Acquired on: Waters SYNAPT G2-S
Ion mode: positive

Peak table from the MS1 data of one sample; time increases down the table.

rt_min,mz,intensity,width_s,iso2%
1.87,266.138,4.5e3,5,-
1.87,160.076,3.9e3,3,-
1.87,163.076,3.4e3,6,-
1.87,231.112,3.3e3,11,-
1.87,425.154,3.1e3,6,-
1.87,135.081,2.5e3,6,-
1.87,232.133,1.4e3,12,-
1.87,188.107,9.2e2,11,-
1.87,281.151,7.4e2,11,-
1.87,264.089,6.7e2,8,-
1.87,246.114,6.5e2,5,-
1.89,177.055,7.7e3,6,-
1.89,189.127,7.0e3,6,-
1.89,166.087,6.9e3,4,-
1.89,180.066,6.2e3,5,-
1.89,261.090,5.3e3,4,-
1.89,207.138,5.0e3,5,-
1.89,123.044,4.8e3,7,-
1.89,243.134,4.7e3,7,-
1.89,132.102,4.3e3,5,-
1.89,145.029,4.2e3,6,-
1.89,201.124,3.2e3,5,-
1.89,247.129,2.9e3,5,-
1.89,181.097,2.6e3,5,-
1.89,168.081,2.2e3,8,-
1.89,219.138,1.2e3,36,-
1.89,311.146,1.1e3,22,-
1.89,322.131,9.8e2,15,-
1.89,115.055,7.6e2,17,-
1.92,151.112,6.0e3,4,-
1.92,331.132,5.6e3,5,-
1.92,123.117,4.9e3,5,-
1.92,345.158,3.3e3,5,-
1.92,343.135,3.2e3,6,-
1.92,143.072,2.5e3,5,-
1.92,151.076,1.7e3,6,-
1.92,340.175,1.2e3,6,-
1.92,266.151,6.9e2,6,-
1.92,145.065,6.0e2,21,-
1.93,158.097,6.1e3,6,-
1.93,161.108,5.4e3,5,-
1.93,163.123,4.6e3,5,-
1.93,162.092,4.0e3,5,-
1.93,122.060,3.7e3,5,-
1.93,128.071,3.4e3,7,-
1.93,148.076,3.3e3,6,-
1.93,176.072,2.7e3,5,-
1.93,220.097,2.7e3,3,-
1.93,215.117,2.4e3,6,-
1.93,301.117,2.4e3,5,-
1.93,357.151,2.4e3,7,-
1.93,165.055,2.3e3,6,-
1.93,247.110,2.3e3,6,-
1.93,132.081,2.2e3,6,-
1.93,346.197,1.4e3,7,-
1.93,215.104,1.2e3,7,-
1.93,187.111,8.4e2,22,-
1.93,177.164,8.0e2,4,-
1.93,221.117,7.2e2,23,-
1.95,550.342,3.8e3,4,-
1.95,131.086,3.0e3,4,-
1.95,191.143,1.8e3,5,-
1.95,173.132,1.4e3,13,-
1.95,555.299,1.2e3,5,-
1.95,229.105,1.1e3,11,-
1.95,295.115,1.1e3,4,-
1.95,170.060,6.8e2,9,-
1.95,228.123,5.4e2,7,-
1.97,177.102,1.1e3,11,-
1.97,367.130,1.0e3,7,-
1.99,302.150,8.6e3,6,-
1.99,179.107,5.0e3,4,-
1.99,240.122,2.7e3,8,-
1.99,136.076,2.4e3,6,-
1.99,122.027,2.3e3,6,-
1.99,125.096,1.7e3,5,-
1.99,224.091,1.5e3,7,-
1.99,252.160,1.5e3,5,-
1.99,161.097,1.5e3,7,-
1.99,302.196,1.4e3,7,-
2.00,493.280,6.9e3,4,-
2.00,303.154,5.0e3,4,-
2.00,323.109,2.2e3,6,-
2.00,159.092,2.1e3,6,-
2.00,105.070,1.8e3,6,-
2.00,164.038,1.6e3,6,-
2.00,206.047,1.5e3,3,-
2.00,360.153,1.3e3,6,-
2.02,170.081,8.0e3,3,-
2.02,151.112,7.2e3,3,-
2.02,123.117,5.9e3,4,-
2.02,208.133,5.6e3,11,-
2.02,158.081,4.6e3,5,-
2.02,342.190,3.4e3,5,-
2.02,192.066,2.9e3,4,-
2.02,280.121,2.4e3,5,-
2.02,153.055,2.3e3,6,-
2.02,103.054,2.2e3,6,-
2.02,107.086,2.1e3,20,-
2.02,124.076,2.1e3,14,-
2.02,195.077,1.9e3,5,-
2.02,427.193,1.5e3,5,-
2.02,262.111,1.5e3,8,-
2.02,371.132,1.3e3,5,-
2.02,205.122,1.1e3,22,-
2.02,125.060,1.1e3,6,-
2.02,193.158,1.1e3,6,-
2.02,380.180,9.8e2,6,-
2.02,250.107,8.6e2,11,-
2.02,159.082,6.6e2,9,-
2.02,249.123,5.2e2,11,-
2.04,196.097,3.3e3,4,-
2.04,236.090,2.6e3,4,-
2.04,283.114,2.3e3,4,-
2.04,207.100,2.0e3,3,-
2.04,206.082,1.8e3,6,-
2.04,193.049,1.3e3,7,-
2.04,345.148,8.0e2,6,-
2.04,254.137,5.6e2,5,-
2.04,263.127,5.0e2,6,-
2.05,319.127,3.7e3,4,-
2.05,237.123,3.5e3,4,-
2.05,192.102,2.6e3,6,-
2.05,230.139,1.7e3,5,-
2.05,139.112,9.5e2,5,-
2.05,337.172,4.8e2,7,-
2.05,280.097,4.4e2,10,-
2.07,251.088,8.4e3,4,-
2.07,118.066,4.9e3,5,-
2.07,144.045,4.2e3,3,-
2.07,242.138,3.5e3,4,-
2.07,137.096,3.5e3,5,-
2.07,252.121,3.2e3,5,-
2.07,165.091,3.1e3,7,-
2.07,241.104,2.5e3,5,-
2.07,263.089,1.9e3,4,-
2.07,224.128,1.8e3,5,-
2.07,269.136,1.1e3,12,-
2.07,260.094,8.0e2,8,-
2.07,214.144,7.9e2,7,-
2.07,301.121,7.4e2,6,-
2.07,196.133,7.3e2,4,-
2.07,245.128,7.2e2,15,-
2.07,268.120,7.0e2,10,-
2.09,216.063,8.3e3,4,-
2.09,455.094,7.4e3,3,-
2.09,194.081,7.4e3,4,-
2.09,428.137,3.8e3,3,-
2.09,123.044,3.6e3,4,-
2.09,193.086,1.8e3,6,-
2.09,174.055,1.4e3,4,-
2.09,177.091,1.3e3,10,-
2.09,311.159,1.2e3,6,-
2.09,235.133,1.1e3,52,-
2.09,246.115,1.0e3,6,-
2.09,298.122,6.5e2,5,-
2.11,209.117,8.1e3,4,-
2.11,265.155,8.0e3,4,-
2.11,253.155,7.2e3,4,-
2.11,274.107,6.4e3,3,-
2.11,243.113,6.3e3,5,-
2.11,191.107,5.4e3,4,-
2.11,149.096,5.0e3,5,-
2.11,249.110,4.9e3,4,-
2.11,154.123,3.8e3,7,-
2.11,120.081,3.5e3,4,-
2.11,227.128,3.3e3,4,-
2.11,353.084,3.0e3,6,-
2.11,167.106,2.5e3,8,-
2.11,131.086,2.3e3,5,-
2.11,135.044,2.2e3,4,-
2.11,260.149,2.0e3,9,-
2.11,288.128,1.8e3,4,-
2.11,148.113,1.5e3,4,-
2.11,266.101,1.5e3,6,-
2.11,194.119,1.1e3,6,-
2.11,303.192,8.4e2,7,-
2.11,117.070,7.7e2,17,-
2.11,214.107,5.9e2,7,-
2.12,440.188,5.7e3,3,-
2.12,150.092,5.0e3,6,-
2.12,163.112,4.3e3,4,-
2.12,343.137,3.6e3,5,-
2.12,238.144,3.5e3,3,-
2.12,219.101,3.4e3,4,-
2.12,156.066,3.0e3,3,-
2.12,197.117,3.0e3,4,-
2.12,162.092,2.9e3,5,-
2.12,209.154,2.7e3,8,-
2.12,267.121,2.1e3,11,-
2.12,121.101,2.1e3,16,-
2.12,222.111,2.1e3,8,-
2.12,365.157,1.8e3,3,-
2.12,189.091,1.5e3,6,-
2.12,145.049,1.4e3,5,-
2.12,122.060,1.4e3,5,-
2.12,135.117,1.4e3,5,-
2.12,127.039,6.8e2,9,-
2.12,175.076,6.7e2,17,-
2.14,202.098,4.9e3,5,-
2.14,425.177,2.3e3,9,-
2.14,168.103,1.9e3,3,-
2.14,205.098,1.1e3,5,-
2.14,129.069,7.3e2,6,-
2.14,368.170,5.4e2,5,-
2.14,187.076,5.3e2,8,-
2.14,203.002,4.4e2,5,-
2.16,234.149,6.2e3,4,-
2.16,211.144,4.8e3,4,-
2.16,225.160,3.3e3,9,-
2.16,287.092,3.3e3,8,-
2.16,279.170,2.6e3,8,-
2.16,357.151,2.0e3,5,-
2.16,159.101,2.0e3,6,-
2.16,155.072,1.4e3,5,-
2.16,309.131,1.4e3,6,-
2.16,341.121,1.2e3,7,-
2.16,143.086,9.7e2,14,-
2.16,144.102,6.7e2,39,-
2.16,267.158,6.4e2,8,-
2.16,337.162,4.6e2,7,-
2.19,147.044,5.9e3,5,-
2.19,165.128,4.1e3,6,-
2.19,123.117,3.4e3,5,-
2.19,184.097,3.3e3,6,-
2.19,147.081,2.0e3,8,-
2.19,445.179,1.3e3,4,-
2.19,169.087,8.6e2,6,-
2.19,225.148,6.7e2,22,-
2.19,347.166,5.9e2,9,-
2.19,161.132,4.3e2,10,-
2.20,239.139,8.8e3,3,-
2.20,592.297,7.0e3,18,-
2.20,192.102,6.8e3,3,-
2.20,196.095,6.6e3,6,-
2.20,279.134,5.8e3,3,-
2.20,134.096,3.3e3,3,-
2.20,245.095,2.3e3,3,-
2.20,291.100,2.1e3,10,-
2.20,424.161,7.8e2,9,-
2.20,401.179,7.4e2,9,-
2.20,159.117,7.1e2,32,-
2.20,143.107,5.6e2,11,-
2.20,464.257,5.1e2,15,-
2.22,438.238,8.5e3,4,-
2.22,252.121,7.9e3,4,-
2.22,165.091,3.6e3,4,-
2.22,141.091,2.8e3,5,-
2.22,251.138,2.7e3,4,-
2.22,355.172,2.5e3,4,-
2.22,123.081,2.0e3,7,-
2.22,155.107,2.0e3,4,-
2.22,170.118,1.9e3,6,-
2.22,265.105,1.8e3,5,-
2.22,684.213,1.8e3,4,-
2.22,189.113,1.6e3,6,-
2.22,222.131,1.2e3,5,-
2.22,273.076,7.8e2,10,-
2.22,211.096,7.7e2,7,-
2.22,201.126,7.6e2,42,-
2.22,455.188,5.2e2,9,-
2.24,133.102,3.3e3,6,-
2.24,193.122,2.9e3,4,-
2.24,251.126,2.3e3,4,-
2.24,151.112,2.2e3,5,-
2.24,211.133,2.0e3,4,-
2.24,181.049,1.9e3,4,-
2.24,207.100,1.8e3,11,-
2.24,365.117,1.5e3,4,-
2.24,316.121,1.5e3,9,-
2.24,147.117,1.5e3,14,-
2.24,175.112,1.4e3,5,-
2.24,371.130,1.3e3,12,-
2.24,139.039,7.0e2,9,-
2.24,204.068,5.3e2,4,-
2.24,268.157,3.8e2,14,-
2.25,433.236,4.1e3,3,-
2.25,176.107,3.8e3,3,-
2.25,373.148,3.8e3,4,-
2.25,223.095,3.1e3,4,-
2.25,160.076,3.0e3,4,-
2.25,152.107,2.6e3,6,-
2.25,307.115,2.5e3,4,-
2.25,297.168,1.5e3,5,-
2.25,204.101,1.1e3,5,-
2.25,423.167,1.0e3,7,-
2.25,417.154,6.5e2,12,-
2.25,220.096,6.0e2,6,-
2.27,184.097,3.8e3,4,-
2.27,215.084,3.6e3,4,-
2.27,440.189,2.6e3,6,-
2.27,118.066,2.4e3,5,-
2.27,153.091,2.2e3,3,-
2.27,164.038,1.7e3,4,-
2.27,463.254,1.6e3,17,-
2.27,263.088,1.3e3,5,-
2.27,349.121,8.9e2,4,-
2.27,311.162,7.8e2,5,-
2.27,301.121,6.9e2,4,-
2.27,281.098,6.5e2,9,-
2.27,310.164,4.2e2,4,-
2.27,171.117,4.0e2,13,-
2.27,329.156,3.9e2,11,-
2.29,121.029,8.1e3,3,-
2.29,267.080,6.7e3,3,-
2.29,351.138,4.9e3,5,-
2.29,266.138,4.8e3,4,-
2.29,224.038,3.8e3,4,-
2.29,344.207,3.4e3,7,-
2.29,373.126,1.8e3,4,-
2.29,240.123,1.6e3,4,-
2.29,280.116,1.5e3,12,-
2.29,265.155,1.3e3,6,-
2.29,227.164,9.0e2,5,-
2.29,293.137,8.4e2,6,-
2.29,283.167,8.4e2,16,-
2.29,352.138,8.3e2,8,-
2.29,285.076,7.7e2,9,-
2.29,309.165,5.6e2,4,-
2.31,327.202,5.5e3,3,-
2.31,330.228,3.5e3,3,-
2.31,249.110,2.8e3,4,-
2.31,239.126,2.1e3,4,-
2.31,212.128,1.6e3,7,-
2.31,159.092,1.5e3,4,-
2.31,103.055,1.5e3,6,-
2.31,269.172,1.4e3,4,-
2.31,181.122,1.1e3,5,-
2.31,387.127,1.0e3,8,-
2.31,235.097,8.7e2,6,-
2.32,139.074,4.5e3,3,-
2.32,126.067,2.9e3,4,-
2.32,167.070,1.4e3,4,-
2.32,467.164,4.3e2,5,-
2.32,166.123,4.2e2,5,-
2.34,282.131,2.2e3,10,-
2.34,251.128,2.1e3,7,-
2.34,285.132,1.0e3,5,-
2.34,247.133,6.8e2,27,-
2.34,283.153,5.1e2,12,-
2.36,123.044,7.3e3,3,-
2.36,471.067,6.5e3,4,-
2.36,326.196,5.9e3,6,-
2.36,493.145,2.9e3,4,-
2.36,267.121,1.7e3,13,-
2.36,121.065,1.7e3,5,-
2.36,162.092,1.3e3,5,-
2.36,188.107,1.2e3,4,-
2.36,107.049,1.1e3,5,-
2.36,328.174,8.6e2,14,-
2.36,275.137,7.8e2,13,-
2.36,305.149,7.3e2,10,-
2.36,350.127,6.8e2,8,-
2.36,267.157,6.7e2,4,-
2.36,288.122,6.5e2,6,-
2.36,337.176,4.3e2,10,-
2.37,146.060,2.0e3,7,-
2.37,369.152,1.6e3,7,-
2.37,223.132,1.3e3,5,-
2.37,148.076,8.1e2,4,-
2.37,211.169,6.7e2,10,-
2.37,229.120,4.6e2,18,-
2.39,174.091,3.7e3,7,-
2.39,568.203,3.3e3,3,-
2.39,275.100,2.3e3,5,-
2.39,196.095,2.1e3,4,-
2.39,293.147,1.9e3,9,-
2.39,240.159,1.5e3,5,-
2.39,225.124,1.4e3,9,-
2.39,325.161,8.8e2,6,-
2.39,306.134,7.5e2,9,-
2.39,112.112,4.8e2,6,-
2.39,133.065,4.2e2,10,-
2.39,233.080,4.1e2,5,-
2.39,206.118,4.0e2,11,-
2.41,180.139,7.6e3,5,-
2.41,109.102,7.0e3,5,-
2.41,111.081,6.4e3,5,-
2.41,151.112,4.0e3,5,-
2.41,327.178,3.8e3,4,-
2.41,123.117,3.4e3,5,-
2.41,425.177,2.9e3,6,-
2.41,158.082,2.5e3,7,-
2.41,224.060,1.7e3,6,-
2.41,233.154,1.7e3,4,-
2.41,207.065,1.7e3,4,-
2.41,297.169,1.5e3,5,-
2.41,168.102,1.4e3,5,-
2.41,424.160,1.1e3,7,-
2.41,359.167,9.0e2,7,-
2.41,343.137,8.4e2,8,-
2.41,441.151,6.8e2,4,-
2.41,293.135,6.3e2,10,-
2.41,193.158,5.7e2,10,-
2.43,175.148,3.8e3,5,-
2.43,427.193,1.6e3,7,-
2.43,284.092,1.2e3,6,-
2.43,177.128,1.1e3,6,-
2.43,238.108,7.1e2,14,-
2.43,179.071,4.4e2,29,-
